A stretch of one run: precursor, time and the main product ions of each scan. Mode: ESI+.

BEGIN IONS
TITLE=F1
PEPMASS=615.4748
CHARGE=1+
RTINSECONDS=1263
81.0703 60
89.0603 100
239.0427 87
574.0108 87
END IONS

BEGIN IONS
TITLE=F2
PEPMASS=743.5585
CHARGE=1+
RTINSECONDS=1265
67.0551 6
69.0708 6
71.0863 5
81.0705 4
83.0859 5
95.0861 12
109.1020 5
161.1321 4
192.0755 3
228.1391 4
357.2035 21
375.2137 100
682.1160 4
743.5581 16
END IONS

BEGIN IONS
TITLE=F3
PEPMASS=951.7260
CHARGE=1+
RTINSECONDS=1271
67.0548 84
86.0968 100
105.9755 61
155.1219 55
425.2714 59
599.1919 57
652.0315 61
766.8049 66
END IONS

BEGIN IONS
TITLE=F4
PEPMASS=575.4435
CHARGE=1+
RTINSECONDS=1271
50.9769 42
55.0553 47
57.0708 65
67.0548 80
69.0708 68
71.0866 49
81.0705 98
83.0863 78
95.0859 100
107.0860 50
130.8554 41
140.0878 40
183.9496 37
241.7946 44
370.7234 39
416.1352 47
435.3859 47
END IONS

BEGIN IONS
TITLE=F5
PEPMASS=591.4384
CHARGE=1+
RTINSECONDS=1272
72.9494 81
77.0171 100
177.8031 82
347.9727 84
485.3809 94
END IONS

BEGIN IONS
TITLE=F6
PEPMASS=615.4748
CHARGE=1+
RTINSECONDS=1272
53.9663 40
57.0707 86
69.8945 40
71.0863 51
89.0606 100
105.0009 59
108.9366 44
245.0973 44
END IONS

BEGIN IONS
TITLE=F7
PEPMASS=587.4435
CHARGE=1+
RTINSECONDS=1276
50.6449 6
50.7667 5
54.3686 6
63.1534 6
71.1449 5
71.1489 6
71.5701 100
74.2851 6
97.7022 12
97.7082 10
100.2200 5
325.7659 6
370.5610 6
END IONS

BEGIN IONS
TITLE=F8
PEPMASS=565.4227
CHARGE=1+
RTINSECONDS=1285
54.9159 2
57.0709 5
71.0863 3
95.0857 2
123.0687 2
281.2945 13
282.2790 98
285.0504 3
299.3053 4
309.3255 12
310.3102 100
327.3369 5
341.3767 3
363.3138 2
519.4862 2
END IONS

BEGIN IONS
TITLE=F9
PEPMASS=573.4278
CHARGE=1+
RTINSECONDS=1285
57.0709 100
234.0325 55
263.8832 69
399.7589 67
504.7455 73
END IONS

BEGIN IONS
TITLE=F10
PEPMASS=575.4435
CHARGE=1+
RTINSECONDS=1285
67.0552 92
81.0705 100
83.0861 55
95.0861 70
104.9846 48
119.0059 48
141.9503 54
END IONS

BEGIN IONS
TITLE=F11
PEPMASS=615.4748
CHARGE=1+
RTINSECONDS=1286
57.0709 81
71.0866 63
95.0861 100
101.0410 43
391.7675 40
412.3531 42
418.2509 43
460.2398 41
599.5245 35
END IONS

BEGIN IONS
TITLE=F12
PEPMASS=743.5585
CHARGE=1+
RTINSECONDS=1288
69.0705 4
81.0707 5
83.0861 3
85.1017 5
95.0860 9
145.8159 3
147.1171 5
164.9632 3
167.8970 3
194.1250 4
231.0374 4
235.0928 6
284.7895 3
357.2011 9
375.2136 100
708.4686 4
743.5552 15
END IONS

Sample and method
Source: Homo sapiens
Instrument: Q Exactive Plus
Extract: MTBE/methanol
Clinical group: lean, no diabetes
Material: blood plasma
Title: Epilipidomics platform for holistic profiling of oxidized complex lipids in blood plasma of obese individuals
